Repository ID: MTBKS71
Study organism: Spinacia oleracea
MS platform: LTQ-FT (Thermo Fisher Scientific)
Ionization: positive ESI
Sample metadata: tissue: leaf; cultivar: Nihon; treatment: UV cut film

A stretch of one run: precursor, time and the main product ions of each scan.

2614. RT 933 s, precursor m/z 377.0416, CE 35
307.9975 868
309.0686 999

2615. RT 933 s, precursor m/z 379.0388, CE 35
309.9734 568
310.9713 999

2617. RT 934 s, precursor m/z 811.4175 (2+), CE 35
308.1874 35
665.7593 108
666.4870 195
680.0626 671
680.8676 148
722.2864 86
723.0393 147
727.7306 63
736.5693 999
737.4169 221
788.1518 178
788.9426 38
793.4681 72
994.3747 51
1065.3862 89
1066.3672 67
1164.4900 195
1165.4557 148
1166.4858 50
1221.5359 108
1222.4974 92
1223.5068 33

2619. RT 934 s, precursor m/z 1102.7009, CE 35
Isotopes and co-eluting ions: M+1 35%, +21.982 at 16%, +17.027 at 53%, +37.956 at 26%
339.1901 61
357.2523 42
485.3525 176
486.2693 167
487.1778 40
504.2800 101
598.5309 37
607.6029 133
608.3699 69
638.3734 72
647.1928 103
648.3066 212
665.1752 728
666.3152 999
860.2708 45
892.3771 110
893.3936 100
971.4412 67
1043.5488 79
1044.3950 257
1083.8752 63
1084.6532 317

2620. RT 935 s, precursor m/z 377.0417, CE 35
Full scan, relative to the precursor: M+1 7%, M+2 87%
308.0119 648
308.9749 999

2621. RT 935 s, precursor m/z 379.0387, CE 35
309.9315 999
310.9458 445

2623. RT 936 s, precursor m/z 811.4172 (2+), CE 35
666.0955 263
666.8481 56
679.8054 267
680.4842 667
722.7433 149
723.6071 69
727.9732 78
736.6236 999
737.5073 337
787.7291 49
788.5171 167
793.5707 99
994.4434 35
995.4094 53
1065.3303 70
1066.4330 93
1164.3767 164
1165.4319 227
1166.5544 78
1221.4531 80
1222.5403 115
1223.4264 53

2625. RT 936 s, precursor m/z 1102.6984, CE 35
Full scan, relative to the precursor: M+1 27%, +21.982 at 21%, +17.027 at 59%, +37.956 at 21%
339.0977 49
392.2530 53
485.2081 212
486.2288 146
487.1922 96
504.1843 72
505.1277 51
607.3066 51
608.2646 90
633.1392 50
647.1744 184
648.3373 192
665.2656 724
666.2675 999
746.3129 51
835.0925 62
892.8535 91
893.4926 50
971.6260 49
989.2812 64
1044.3589 330
1084.6470 406

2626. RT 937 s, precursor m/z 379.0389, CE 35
309.9864 563
310.9725 999

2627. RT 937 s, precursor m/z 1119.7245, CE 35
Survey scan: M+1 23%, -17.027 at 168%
878.5658 731
988.2710 999

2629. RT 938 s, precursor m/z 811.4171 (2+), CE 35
308.2404 32
666.0131 236
666.9485 47
680.0362 651
680.9904 94
722.3233 88
723.0377 121
727.6375 65
736.5742 999
737.4344 164
788.0752 160
789.0831 41
792.7608 27
793.4366 70
994.5090 45
1065.4042 85
1066.4674 61
1164.4473 177
1165.4753 159
1166.4308 52
1221.4070 84
1222.5605 88

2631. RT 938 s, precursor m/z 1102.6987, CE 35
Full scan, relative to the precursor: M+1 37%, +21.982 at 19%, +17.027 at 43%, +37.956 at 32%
339.0851 47
391.2866 41
392.1577 46
456.4538 39
485.2656 166
486.2888 171
487.3224 86
504.3372 93
536.1821 54
607.2028 120
608.3016 56
647.3512 180
648.3174 414
665.3780 777
666.3528 999
835.2661 50
892.3997 107
893.4103 67
1043.6190 48
1044.4521 251
1084.0367 134
1084.6465 290

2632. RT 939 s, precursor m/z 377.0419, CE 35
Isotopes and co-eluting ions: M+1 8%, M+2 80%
307.9963 507
309.0125 999

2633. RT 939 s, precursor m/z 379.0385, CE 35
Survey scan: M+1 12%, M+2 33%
310.0016 640
310.9453 999

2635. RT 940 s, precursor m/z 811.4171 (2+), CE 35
308.2253 32
666.0507 215
666.9932 60
680.0519 624
680.9296 168
722.2982 78
723.0820 167
727.6714 65
736.5629 999
737.3941 241
788.1317 172
788.8620 29
793.5292 70
994.3672 58
995.4218 35
1065.3038 77
1066.4121 54
1164.4839 185
1165.4905 170
1166.4926 47
1221.5267 100
1222.4873 98

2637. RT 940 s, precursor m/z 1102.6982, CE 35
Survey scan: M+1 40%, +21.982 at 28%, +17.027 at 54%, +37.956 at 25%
339.1253 66
391.1931 57
485.2592 187
486.1603 150
505.2490 53
514.3551 69
536.4021 54
607.1985 67
608.1996 94
647.1722 185
648.2907 208
665.1981 760
666.2004 999
835.4031 65
892.3207 114
893.3809 84
989.2242 49
1043.3850 80
1044.3445 268
1074.5161 56
1083.9232 90
1084.6150 375

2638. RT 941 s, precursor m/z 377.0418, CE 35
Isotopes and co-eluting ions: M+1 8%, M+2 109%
307.9826 791
308.9704 999

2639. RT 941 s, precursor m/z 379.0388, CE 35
309.9930 999
310.9797 563

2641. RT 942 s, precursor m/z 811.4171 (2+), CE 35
308.1263 35
666.0604 221
666.8992 54
679.7310 357
680.4484 422
722.6468 176
727.8217 62
736.6061 999
737.4224 173
787.7203 60
788.5157 136
793.0654 55
794.0042 43
994.4341 56
995.3774 36
1065.4590 94
1066.4861 64
1164.5173 217
1165.4895 154
1166.4834 43
1221.4873 108
1222.5430 89

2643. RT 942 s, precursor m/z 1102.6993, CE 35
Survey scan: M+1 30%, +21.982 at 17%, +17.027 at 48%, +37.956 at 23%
339.1212 89
485.2800 206
486.2824 219
487.3383 86
504.3145 63
514.1436 49
515.3394 64
607.2323 97
608.2965 80
633.2159 60
647.1617 176
648.2349 241
665.2473 859
666.2859 999
891.6812 67
892.4711 61
893.3923 126
971.3220 53
989.2291 77
1043.2017 58
1044.3201 239
1084.5459 403

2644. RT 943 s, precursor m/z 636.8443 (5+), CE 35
279.6596 249
592.5062 185
613.7725 278
615.6710 258
616.4179 177
619.2033 272
620.9547 261
621.9445 205
622.9448 464
624.6633 558
625.4820 203
741.1826 310
749.0601 342
756.8752 195
766.3010 350
770.9560 326
778.4377 235
869.4429 218
875.0432 723
875.7412 999
876.4715 202
932.5469 299

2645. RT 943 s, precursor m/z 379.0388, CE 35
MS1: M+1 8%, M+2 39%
309.9534 999
310.9157 735

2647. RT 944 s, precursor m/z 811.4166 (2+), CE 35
308.2661 41
666.1058 244
680.0493 704
680.9167 148
722.3611 87
723.0561 120
727.7969 59
736.5753 999
737.4330 188
788.1022 142
789.0195 44
792.9537 42
793.7094 65
994.3257 52
995.4470 32
1065.4011 81
1066.4229 51
1164.4978 182
1165.4684 131
1166.4967 54
1221.4724 90
1222.4023 85

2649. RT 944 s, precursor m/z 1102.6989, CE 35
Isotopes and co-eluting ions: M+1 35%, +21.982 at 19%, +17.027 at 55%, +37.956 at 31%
339.2552 86
357.1651 45
391.2238 34
485.3318 153
486.1058 160
487.2744 63
504.3253 49
505.2505 35
607.4241 49
608.4172 63
647.3007 136
648.2070 219
665.2422 629
666.2157 999
745.2160 33
892.3859 107
893.2665 82
971.4834 35
989.3496 48
1044.1849 195
1083.5599 40
1084.4629 291

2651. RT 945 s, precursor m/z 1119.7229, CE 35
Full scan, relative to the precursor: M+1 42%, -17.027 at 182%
760.9726 999

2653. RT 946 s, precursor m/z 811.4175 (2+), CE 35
666.0989 213
666.9362 57
680.0994 752
681.0790 135
722.2857 55
722.9618 185
727.5760 49
728.4529 60
736.6616 999
737.4409 180
788.1317 198
788.8570 38
793.4684 107
994.4524 50
1065.3514 65
1066.3518 48
1164.4158 133
1165.4381 203
1166.3984 91
1221.4834 68
1222.5222 89
1223.4479 37

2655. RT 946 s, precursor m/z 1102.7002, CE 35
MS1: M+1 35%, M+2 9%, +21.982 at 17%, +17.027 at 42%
339.1587 120
391.3475 38
392.2337 39
485.2219 175
486.1225 177
487.3578 78
504.3527 58
515.1630 49
608.1379 57
647.4486 196
648.3746 346
665.2659 857
666.3267 999
834.4634 38
835.3490 40
874.6335 40
892.3522 107
893.4708 68
970.6349 46
989.1880 58
1044.3472 357
1084.4663 340

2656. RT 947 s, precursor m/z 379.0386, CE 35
310.0749 999
310.9974 810

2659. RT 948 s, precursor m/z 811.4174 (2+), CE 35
308.1018 49
666.0407 309
667.0118 48
680.0308 934
680.9847 183
722.5937 290
723.4380 48
727.9556 84
736.2486 715
736.9966 999
788.0711 222
788.9094 60
793.1149 132
793.9828 55
994.3234 70
1065.3135 133
1066.3412 92
1164.4177 300
1165.4684 212
1166.4515 53
1221.4979 137
1222.4945 131

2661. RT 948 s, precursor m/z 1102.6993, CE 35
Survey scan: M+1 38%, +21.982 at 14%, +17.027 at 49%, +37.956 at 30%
339.1526 88
391.2127 47
485.3536 181
486.2923 167
487.2798 56
504.3494 52
514.2506 67
607.2538 79
608.3441 116
647.0526 220
648.2876 280
665.2719 864
666.3297 999
746.3251 58
835.1332 75
892.4244 101
893.3789 106
989.5380 52
1043.6216 69
1044.4358 330
1083.9744 118
1084.6423 323

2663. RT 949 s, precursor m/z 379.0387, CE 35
309.9571 750
310.8942 999

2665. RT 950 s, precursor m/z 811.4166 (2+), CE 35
308.2088 32
666.1132 266
666.9376 43
679.7388 349
680.3461 310
680.9692 99
722.5867 196
727.7011 51
736.5527 999
737.3691 180
787.7714 74
788.5239 108
793.1365 81
793.9661 49
994.3389 52
1065.3503 93
1066.3938 58
1164.4395 195
1165.4958 136
1166.5139 47
1221.4807 113
1222.5002 72

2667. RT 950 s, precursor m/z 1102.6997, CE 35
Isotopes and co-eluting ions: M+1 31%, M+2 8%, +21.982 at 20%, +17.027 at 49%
339.2048 101
356.9725 42
485.2982 96
486.2177 160
487.2535 103
505.3747 42
514.2962 70
599.3153 48
607.2402 124
608.2925 56
632.4102 51
647.2317 226
648.2930 327
665.2461 741
666.3262 999
860.4629 58
874.1479 46
892.3334 78
893.3735 44
989.2661 64
1044.2719 348
1084.4574 347

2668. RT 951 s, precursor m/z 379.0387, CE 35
310.0049 722
310.9434 999

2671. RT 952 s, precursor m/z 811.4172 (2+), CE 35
665.7464 82
666.5120 145
671.1130 35
680.1511 608
680.9741 123
722.7019 178
723.4578 70
728.1985 42
736.6417 999
737.5147 214
788.1362 138
788.9078 70
793.5168 98
994.3555 47
995.4287 34
1065.4187 68
1066.4163 93
1164.4783 119
1165.4482 184
1166.4863 54
1221.4553 69
1222.4695 126

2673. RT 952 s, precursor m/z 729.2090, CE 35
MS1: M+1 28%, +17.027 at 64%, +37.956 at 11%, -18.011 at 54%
368.2503 221
463.9327 925
465.1762 516
466.4654 141
469.5087 721
489.1354 101
500.1384 203
556.2941 999
578.0978 177
579.1988 136
596.1295 389
597.5554 107
612.7531 147
620.8166 385
637.1623 181
638.6345 107
657.9508 204
681.2698 233
684.9612 124
693.7723 515
710.2516 210
713.8035 184

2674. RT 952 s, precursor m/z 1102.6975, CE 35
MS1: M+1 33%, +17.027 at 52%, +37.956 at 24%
485.4184 196
486.3399 216
487.3275 42
505.2184 34
514.0933 40
598.3933 57
607.2924 102
608.3727 42
633.2542 71
647.3073 193
648.3379 271
665.2275 940
666.3206 999
834.3031 42
835.2463 51
892.2240 98
893.4089 109
971.6028 53
988.7267 47
1043.6373 40
1044.4227 176
1084.4998 303

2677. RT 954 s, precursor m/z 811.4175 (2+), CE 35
308.1583 36
665.8640 158
666.5112 126
680.0249 709
680.9918 126
722.6067 167
727.9637 81
736.5364 999
737.3726 238
787.8808 88
788.5743 98
793.1788 78
793.9954 56
994.4277 46
1065.3721 84
1066.3683 71
1164.4319 197
1165.4553 146
1166.4580 44
1221.4083 101
1222.4832 117
1223.4951 32

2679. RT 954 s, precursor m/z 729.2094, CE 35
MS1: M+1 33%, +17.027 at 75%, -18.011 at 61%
287.9554 164
332.2807 154
411.1907 154
429.4578 238
432.3317 184
464.3119 287
466.9495 139
469.6920 190
491.3696 124
512.1430 283
555.8187 201
577.9916 109
592.9919 99
598.7947 248
604.2481 273
629.4060 115
645.1103 114
647.8791 263
686.4202 744
708.2113 735
710.9190 999
714.9080 305

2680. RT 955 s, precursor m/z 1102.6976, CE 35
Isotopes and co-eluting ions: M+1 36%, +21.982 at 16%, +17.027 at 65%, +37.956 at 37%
339.1877 72
340.2377 36
485.4428 167
486.3096 181
487.3089 37
504.2612 63
515.1888 39
607.1851 63
608.2693 111
632.3774 33
647.2272 153
648.2556 285
665.2179 764
666.2301 999
835.2395 33
875.1094 52
892.2321 63
893.2445 49
989.3657 94
1044.3650 355
1074.5458 45
1084.5493 377

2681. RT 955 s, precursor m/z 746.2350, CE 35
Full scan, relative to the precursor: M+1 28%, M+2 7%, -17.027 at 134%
261.0887 999
287.0579 46
311.1151 106
389.3413 36
396.7510 46
417.1204 53
451.1177 50
573.2851 33
624.4483 70
626.8460 59
642.5082 237
656.9482 34
657.9407 46
674.1104 44
690.6023 35
691.7775 35
692.8479 42
709.6347 38
710.4762 139
714.0550 34
726.9636 102
729.1757 35

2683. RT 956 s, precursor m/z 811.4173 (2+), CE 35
308.2777 41
665.7305 87
666.4716 184
680.1177 683
681.0767 133
722.6664 174
723.4128 43
728.0434 49
736.5819 999
737.3802 268
787.7551 52
788.3943 129
793.0129 58
994.3544 43
995.4285 44
1065.3901 85
1066.4749 72
1164.4232 172
1165.4104 200
1166.4736 67
1221.3851 73
1222.4348 97

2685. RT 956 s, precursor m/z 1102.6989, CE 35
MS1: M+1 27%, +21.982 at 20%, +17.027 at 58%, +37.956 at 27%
339.2161 100
391.3459 44
485.3945 149
486.2739 183
487.2221 55
503.8688 73
505.2753 63
537.2599 41
599.2098 45
607.1940 110
608.2181 129
632.2971 35
647.4027 182
648.4000 226
665.1564 826
666.1691 999
892.4448 85
893.4034 56
971.2666 57
989.4657 62
1044.4395 309
1084.5542 431

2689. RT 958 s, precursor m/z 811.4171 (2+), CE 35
308.1539 69
666.1431 404
666.9080 82
679.7728 511
680.5096 848
722.6134 270
723.5190 96
727.7325 101
736.3369 878
736.9540 999
788.0723 240
792.9992 107
794.0264 72
994.4265 71
995.4305 68
1065.4215 156
1066.4261 85
1164.4709 361
1165.5090 253
1166.5143 71
1221.4858 180
1222.4729 142

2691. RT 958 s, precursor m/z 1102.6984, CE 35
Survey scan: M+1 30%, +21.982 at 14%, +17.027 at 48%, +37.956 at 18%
339.1270 59
340.2311 40
391.4328 35
485.3159 128
486.2844 151
487.1753 121
504.1293 65
599.3737 42
607.4054 50
608.3204 106
647.4088 203
648.3743 213
665.2567 757
666.2017 999
835.1758 36
892.1636 53
893.3291 78
971.4807 62
989.4121 76
1043.8368 98
1044.4480 337
1084.6639 391

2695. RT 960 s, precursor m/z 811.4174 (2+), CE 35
308.2496 48
666.1120 290
666.9800 63
679.7809 396
680.4564 573
722.3405 108
723.0349 147
727.7551 59
736.2680 602
736.9420 999
788.1285 209
788.9548 44
793.1491 96
793.9741 83
994.3205 58
1065.4508 104
1066.4370 97
1164.4320 256
1165.4451 232
1166.4392 68
1221.4913 124
1222.5115 108

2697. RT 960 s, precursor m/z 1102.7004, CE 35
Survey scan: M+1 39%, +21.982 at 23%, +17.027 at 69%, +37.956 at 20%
340.2172 51
391.4233 52
485.3352 171
486.2888 255
487.2524 42
504.3925 58
505.3981 46
537.2281 46
599.0709 60
607.4666 69
608.3253 48
647.2521 116
648.3397 200
665.2933 632
666.2488 999
860.1195 55
892.2540 62
893.3044 83
971.3789 43
1044.4386 212
1083.8967 52
1084.5654 313

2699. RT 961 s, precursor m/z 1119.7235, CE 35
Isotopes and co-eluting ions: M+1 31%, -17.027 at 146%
676.3380 258
1086.4729 999

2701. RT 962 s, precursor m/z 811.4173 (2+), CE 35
666.1492 264
666.9349 49
679.7350 238
680.4528 525
722.6406 181
723.4037 37
727.6344 59
728.3770 41
736.6294 999
737.4641 210
787.7752 54
788.4283 112
793.1468 77
793.8870 34
1065.3429 70
1066.3612 70
1164.5210 119
1165.5088 176
1166.5479 49
1221.4885 85
1222.4946 100
1223.4315 35

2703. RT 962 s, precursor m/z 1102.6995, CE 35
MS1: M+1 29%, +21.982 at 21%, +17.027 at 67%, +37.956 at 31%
339.1596 64
340.2781 49
485.2470 176
486.1979 269
487.2332 94
504.3198 49
505.2062 57
607.2416 129
608.2526 122
632.3717 72
647.1959 202
648.3367 264
665.2321 699
666.3654 999
875.5365 70
892.5734 138
971.4667 74
989.4810 56
1043.8260 51
1044.4659 269
1083.8677 101
1084.5186 313

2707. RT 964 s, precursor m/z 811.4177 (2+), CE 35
308.3288 41
665.8019 81
666.5025 214
679.7143 150
680.4355 634
681.4427 52
722.7349 186
723.4871 57
727.7535 43
736.7048 999
737.4243 229
788.3749 86
789.0732 65
793.1849 36
793.9351 70
1065.3414 40
1066.4448 103
1164.5623 135
1165.4835 178
1166.5593 73
1221.3848 40
1222.4661 128

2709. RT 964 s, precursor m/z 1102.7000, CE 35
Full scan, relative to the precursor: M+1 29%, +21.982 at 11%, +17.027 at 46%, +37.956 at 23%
339.1118 105
340.3180 39
485.1762 163
486.2172 148
487.2514 51
504.1799 44
505.2328 33
607.2454 134
608.3033 133
632.2408 34
637.2917 36
647.3041 185
648.3884 212
665.2291 688
666.3060 999
860.2913 33
874.4801 41
892.1080 41
893.2075 102
989.4360 43
1044.4020 225
1084.6505 301

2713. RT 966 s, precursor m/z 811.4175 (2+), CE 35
308.1130 46
665.7818 143
666.5254 155
680.0587 746
680.9004 120
722.2094 90
723.0150 149
727.3837 38
728.0133 59
736.5432 999
737.3995 228
788.0501 159
788.9641 48
793.0732 81
794.0444 60
1065.3943 90
1066.4088 72
1164.5054 185
1165.4878 195
1166.4651 54
1221.4648 106
1222.4924 110

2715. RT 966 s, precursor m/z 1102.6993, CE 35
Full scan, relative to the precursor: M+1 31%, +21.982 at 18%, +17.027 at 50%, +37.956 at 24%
339.2296 49
391.2562 44
485.2671 140
486.1704 146
487.1992 128
504.6951 68
598.3190 50
607.1472 67
608.2582 136
647.4059 279
648.4230 238
665.1353 676
666.2117 999
835.2444 52
891.2816 76
892.4318 95
893.3816 71
971.6017 77
1043.6482 117
1044.3840 331
1083.5089 57
1084.5276 382

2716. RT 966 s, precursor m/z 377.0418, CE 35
307.9882 638
308.9705 999

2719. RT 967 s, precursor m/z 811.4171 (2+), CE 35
665.8286 134
666.5568 118
680.0351 645
681.0024 87
722.6027 169
723.4958 31
727.7390 52
728.3524 28
736.5362 999
737.3533 117
787.7620 61
788.5472 95
793.0915 72
794.1027 45
994.3869 47
1065.4038 88
1066.5100 49
1164.4541 190
1165.4507 130
1166.4507 38
1221.4839 102
1222.5239 89

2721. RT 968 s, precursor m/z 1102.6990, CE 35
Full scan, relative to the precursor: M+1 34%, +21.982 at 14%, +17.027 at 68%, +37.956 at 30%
339.2038 66
391.3569 59
485.2513 195
486.2386 143
504.2523 39
515.2181 36
607.1189 69
608.3835 81
632.9651 39
647.2067 170
648.3149 253
665.2112 639
666.3041 999
834.2976 48
874.4476 55
891.5529 42
892.5858 48
893.4010 68
971.5182 57
989.2871 67
1044.3186 316
1084.5823 339

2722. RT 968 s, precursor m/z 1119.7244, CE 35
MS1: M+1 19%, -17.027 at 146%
608.3696 999
1086.8971 773

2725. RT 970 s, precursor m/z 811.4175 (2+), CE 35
666.1801 266
666.8631 75
679.7394 246
680.4086 607
681.4547 53
722.6653 192
723.3975 60
727.6431 51
736.5921 999
737.3289 237
788.1484 162
788.9266 59
793.4568 130
995.4004 47
1065.3378 53
1066.3885 86
1164.4210 129
1165.4277 197
1166.4407 47
1221.4066 69
1222.4104 126
1223.4563 45

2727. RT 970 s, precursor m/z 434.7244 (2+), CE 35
213.1482 68
226.2603 91
298.1461 36
308.2211 33
313.1642 68
326.1794 633
328.6972 125
331.2419 802
382.2071 49
538.1349 563
539.0425 21
543.2141 999
544.0991 58
656.3987 45

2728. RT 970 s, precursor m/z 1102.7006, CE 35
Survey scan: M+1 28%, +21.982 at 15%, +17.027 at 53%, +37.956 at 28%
339.0399 65
357.2106 44
485.2231 127
486.2802 189
487.1628 43
504.1091 44
599.3192 29
607.2318 66
608.2999 107
647.3226 184
648.3171 179
665.2511 675
666.2324 999
834.7280 44
835.4357 38
860.2507 57
875.3713 32
892.2543 87
893.3220 120
1043.5725 34
1044.4812 251
1084.6063 365

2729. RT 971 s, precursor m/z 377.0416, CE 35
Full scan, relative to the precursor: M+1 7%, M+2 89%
307.9898 729
308.9669 999

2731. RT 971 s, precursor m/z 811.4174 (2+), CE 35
666.0795 217
666.8251 53
680.1184 662
680.9716 134
722.3139 66
723.0258 142
727.5963 44
728.4052 43
736.6170 999
737.4256 159
787.7632 43
788.4763 116
793.1758 63
794.0338 63
994.3137 38
1065.3976 71
1066.3427 88
1164.4810 156
1165.5088 121
1166.5204 56
1221.4084 94
1222.5319 102
